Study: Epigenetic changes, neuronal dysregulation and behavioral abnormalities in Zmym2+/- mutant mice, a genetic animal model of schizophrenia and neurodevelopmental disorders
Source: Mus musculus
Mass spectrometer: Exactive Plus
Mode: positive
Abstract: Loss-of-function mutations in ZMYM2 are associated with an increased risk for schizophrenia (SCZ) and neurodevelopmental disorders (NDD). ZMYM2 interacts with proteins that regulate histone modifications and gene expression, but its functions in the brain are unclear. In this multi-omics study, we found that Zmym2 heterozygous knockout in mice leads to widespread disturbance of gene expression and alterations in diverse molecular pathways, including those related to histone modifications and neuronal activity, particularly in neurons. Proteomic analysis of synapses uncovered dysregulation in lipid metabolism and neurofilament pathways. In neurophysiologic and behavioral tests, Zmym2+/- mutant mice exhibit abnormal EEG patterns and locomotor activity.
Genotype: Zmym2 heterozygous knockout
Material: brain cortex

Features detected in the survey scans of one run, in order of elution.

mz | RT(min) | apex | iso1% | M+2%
799.749 | 11.71 | 7.2e4 | - | -
946.785 | 11.71 | 1.4e5 | 72 | 30
710.702 | 11.71 | 1.1e5 | - | -
893.700 | 11.71 | 1.1e5 | - | -
951.742 | 11.71 | 7.9e4 | 77 | -
886.785 | 11.72 | 1.2e5 | 66 | -
874.778 | 11.72 | 1.1e5 | - | -
901.650 | 11.72 | 3.1e5 | 62 | -
877.726 | 11.73 | 3.1e5 | 59 | -
619.545 | 11.73 | 1.1e5 | 41 | -
863.691 | 11.74 | 4.5e5 | 69 | 26
912.795 | 11.74 | 1.1e5 | - | -
926.801 | 11.74 | 7.3e4 | - | -
917.700 | 11.74 | 4.7e5 | 69 | 29
910.786 | 11.75 | 4.1e5 | 65 | -
690.618 | 11.77 | 7.1e5 | 52 | 13
704.634 | 11.77 | 3.5e5 | 57 | 15
711.547 | 11.77 | 2.3e5 | 57 | -
855.683 | 11.78 | 1.2e5 | 55 | -
834.755 | 11.79 | 6.3e5 | 51 | -
839.710 | 11.79 | 3.5e5 | 51 | 16
399.251 | 11.79 | 1.5e5 | - | -
1001.757 | 11.79 | 7.8e4 | 64 | -
996.802 | 11.79 | 1.3e5 | 85 | 34
843.684 | 11.80 | 3.2e5 | 59 | 27
591.608 | 11.80 | 1.5e5 | 41 | -
608.634 | 11.81 | 4.3e5 | 47 | -
613.589 | 11.81 | 1.8e5 | 49 | -
646.562 | 11.81 | 1.7e5 | - | -
904.744 | 11.81 | 1.6e5 | 36 | -
654.619 | 11.81 | 1.1e5 | 55 | -
661.533 | 11.81 | 8.1e4 | 50 | -
645.558 | 11.83 | 3.6e5 | - | -
640.604 | 11.83 | 1.6e5 | - | -
925.795 | 11.83 | 8.9e4 | - | -
829.717 | 11.83 | 1.6e5 | 20 | -
872.770 | 11.84 | 5.6e5 | 57 | -
824.766 | 11.84 | 4.6e5 | - | -
943.715 | 11.84 | 3.8e5 | 60 | 24
936.802 | 11.84 | 3.5e5 | 64 | 34
878.729 | 11.84 | 1.9e5 | 37 | -
893.700 | 11.84 | 1.2e5 | 53 | -
886.786 | 11.84 | 1.1e5 | 71 | -
596.634 | 11.84 | 8.6e4 | - | -
635.653 | 11.84 | 7.0e4 | - | -
831.684 | 11.85 | 2.5e5 | 51 | 21
815.710 | 11.86 | 6.2e5 | 59 | 19
634.650 | 11.86 | 1.7e5 | - | -
869.699 | 11.88 | 2.3e5 | 55 | -
853.726 | 11.88 | 6.9e5 | - | -
993.731 | 11.88 | 1.6e5 | 67 | 26
977.757 | 11.89 | 2.9e5 | 76 | 30
710.702 | 11.89 | 2.4e5 | 52 | -
972.802 | 11.89 | 5.1e5 | 75 | 25
855.732 | 11.89 | 1.6e5 | - | -
715.657 | 11.89 | 1.3e5 | - | -
986.817 | 11.89 | 1.1e5 | 72 | -
865.726 | 11.89 | 7.6e4 | - | -
860.770 | 11.90 | 1.2e5 | 74 | -
282.279 | 11.90 | 7.4e4 | - | -
671.574 | 11.92 | 1.8e5 | 56 | -
633.559 | 11.92 | 1.4e5 | 45 | -
854.729 | 11.92 | 3.8e5 | - | -
666.619 | 11.92 | 1.8e5 | 46 | -
871.704 | 11.92 | 7.0e4 | - | -
912.801 | 11.92 | 1.4e5 | 56 | -
680.634 | 11.92 | 8.7e4 | 54 | -
898.786 | 11.93 | 5.1e5 | 67 | 22
903.741 | 11.93 | 3.6e5 | 64 | -
919.715 | 11.93 | 1.3e5 | 71 | 30
879.741 | 11.96 | 6.4e5 | 64 | 22
895.715 | 11.96 | 2.5e5 | 65 | 24
888.801 | 11.96 | 2.6e5 | 61 | 24
841.726 | 11.98 | 5.0e5 | 55 | -
948.801 | 11.98 | 1.8e5 | 62 | -
857.699 | 11.98 | 1.8e5 | 62 | 23
622.650 | 11.98 | 1.8e5 | 41 | -
627.605 | 11.98 | 7.5e4 | - | -
953.757 | 11.99 | 1.2e5 | 69 | -
256.264 | 11.99 | 1.1e5 | - | -
845.699 | 12.02 | 6.9e5 | 62 | 20
832.735 | 12.02 | 8.5e4 | - | -
831.732 | 12.03 | 3.5e5 | - | -
650.718 | 12.03 | 7.4e4 | - | -
610.650 | 12.04 | 9.5e4 | - | -
724.718 | 12.04 | 1.9e5 | 54 | -
729.672 | 12.04 | 1.0e5 | 63 | -
738.733 | 12.05 | 7.7e4 | - | -
921.731 | 12.05 | 1.7e5 | 57 | -
905.757 | 12.06 | 4.3e5 | 59 | -
945.731 | 12.07 | 3.3e5 | 67 | 30
862.786 | 12.08 | 3.0e5 | 60 | -
938.817 | 12.08 | 2.8e5 | 71 | 31
867.742 | 12.08 | 1.7e5 | 66 | -
871.715 | 12.11 | 6.3e5 | 57 | 28
853.800 | 12.12 | 1.6e5 | - | -
647.575 | 12.12 | 2.6e5 | 53 | 16
642.622 | 12.12 | 8.9e4 | 50 | -
656.636 | 12.13 | 7.3e4 | 67 | -
950.818 | 12.15 | 2.0e5 | 69 | 27
955.773 | 12.15 | 1.2e5 | 68 | -
905.757 | 12.16 | 5.5e5 | 65 | 22
636.666 | 12.16 | 1.2e5 | 45 | -
921.731 | 12.16 | 2.2e5 | 57 | 25
914.817 | 12.17 | 1.9e5 | 63 | 29
859.715 | 12.18 | 1.3e5 | - | -
839.789 | 12.18 | 3.9e5 | - | -
843.741 | 12.19 | 3.4e5 | 62 | -
838.786 | 12.20 | 6.7e5 | - | -
890.817 | 12.20 | 5.1e5 | 63 | 19
840.793 | 12.20 | 1.2e5 | - | -
860.719 | 12.20 | 8.1e4 | - | -
743.689 | 12.20 | 7.7e4 | - | -
897.731 | 12.20 | 4.0e5 | 59 | 25
738.734 | 12.20 | 1.3e5 | 58 | -
369.352 | 12.21 | 6.8e5 | 32 | -
689.563 | 12.22 | 1.3e5 | - | -
682.649 | 12.22 | 1.6e5 | 52 | -
673.589 | 12.23 | 4.5e5 | 45 | -
668.634 | 12.23 | 3.3e5 | 52 | 15
927.820 | 12.25 | 2.1e5 | 32 | -
940.832 | 12.25 | 8.3e4 | 68 | -
287.968 | 12.26 | 9.5e4 | - | -
931.772 | 12.26 | 2.4e5 | 65 | 19
947.746 | 12.26 | 9.4e4 | 66 | -
329.005 | 12.26 | 8.5e4 | - | -
286.274 | 12.26 | 7.3e4 | - | -
926.817 | 12.27 | 3.1e5 | - | -
310.237 | 12.27 | 2.0e5 | - | -
916.832 | 12.30 | 2.8e5 | - | -
923.746 | 12.30 | 2.6e5 | 65 | -
869.757 | 12.31 | 1.8e5 | 61 | -
907.772 | 12.32 | 7.2e5 | 67 | 20
917.836 | 12.32 | 2.0e5 | - | -
866.817 | 12.36 | 6.6e5 | 60 | 22
873.731 | 12.37 | 5.4e5 | 61 | 26
854.808 | 12.37 | 4.5e5 | 24 | -
952.832 | 12.40 | 7.9e4 | 56 | -
901.752 | 12.46 | 9.6e4 | 34 | -
899.746 | 12.46 | 3.5e5 | - | -
892.832 | 12.47 | 3.8e5 | 68 | 21
900.750 | 12.48 | 2.2e5 | - | -
949.762 | 12.51 | 8.8e4 | 57 | -
928.833 | 12.52 | 2.6e5 | 68 | 29
933.789 | 12.52 | 2.3e5 | 59 | 21
942.849 | 12.52 | 8.2e4 | 67 | -
872.776 | 12.53 | 7.9e4 | - | -
675.606 | 12.54 | 9.5e4 | 43 | -
904.833 | 12.55 | 3.8e5 | 63 | -
871.773 | 12.55 | 1.3e5 | - | -
918.848 | 12.55 | 1.1e5 | - | -
909.788 | 12.56 | 2.8e5 | 62 | -
925.762 | 12.57 | 1.1e5 | - | -
919.852 | 12.57 | 8.0e4 | - | -
239.148 | 12.61 | 8.3e4 | - | -
382.301 | 12.63 | 8.7e4 | - | -
930.848 | 12.66 | 8.1e4 | 56 | -
435.278 | 12.68 | 7.4e4 | - | -
901.762 | 12.73 | 2.1e5 | 63 | 26
885.788 | 12.74 | 5.1e5 | 59 | 22
894.848 | 12.74 | 2.3e5 | 55 | 23
361.222 | 12.82 | 7.2e4 | - | -
414.270 | 12.82 | 7.4e4 | - | -
906.849 | 12.84 | 2.1e5 | 70 | 27
911.804 | 12.84 | 1.5e5 | 65 | -
927.778 | 12.84 | 7.0e4 | 70 | -
230.247 | 12.98 | 1.1e5 | - | -
337.272 | 13.07 | 7.4e4 | - | -
327.008 | 13.07 | 9.2e4 | - | -
226.180 | 13.09 | 7.9e4 | - | -
913.819 | 13.15 | 1.1e5 | 62 | -
393.298 | 13.15 | 7.9e4 | - | -
908.864 | 13.15 | 1.5e5 | 62 | 21
920.865 | 13.17 | 7.7e4 | - | -
438.912 | 13.20 | 8.9e4 | - | -
244.263 | 13.23 | 3.6e5 | - | -
324.252 | 13.23 | 9.8e4 | - | -
332.316 | 13.24 | 1.2e5 | - | -
426.218 | 13.25 | 8.0e4 | - | -
364.256 | 13.26 | 2.0e5 | - | -
369.384 | 13.26 | 1.9e5 | - | -
287.081 | 13.26 | 7.5e4 | - | -
425.215 | 13.26 | 3.0e5 | - | -
319.928 | 13.26 | 7.8e4 | - | -
384.941 | 13.27 | 8.0e4 | - | -
394.295 | 13.28 | 2.3e5 | - | -
312.058 | 13.29 | 1.5e5 | - | -
388.254 | 13.29 | 7.6e4 | - | -
317.324 | 13.33 | 4.6e5 | - | -
939.835 | 13.37 | 7.2e4 | 59 | -
288.922 | 13.39 | 2.6e5 | - | -
227.040 | 13.39 | 9.2e4 | - | -
262.982 | 13.39 | 1.1e5 | - | -
922.880 | 13.39 | 1.1e5 | 71 | -
934.880 | 13.39 | 9.8e4 | 55 | -
236.081 | 13.39 | 8.3e4 | - | -
468.924 | 13.39 | 7.9e4 | - | -
308.987 | 13.40 | 7.5e4 | - | -
316.953 | 13.40 | 2.1e5 | - | -
429.240 | 13.40 | 1.0e5 | - | -
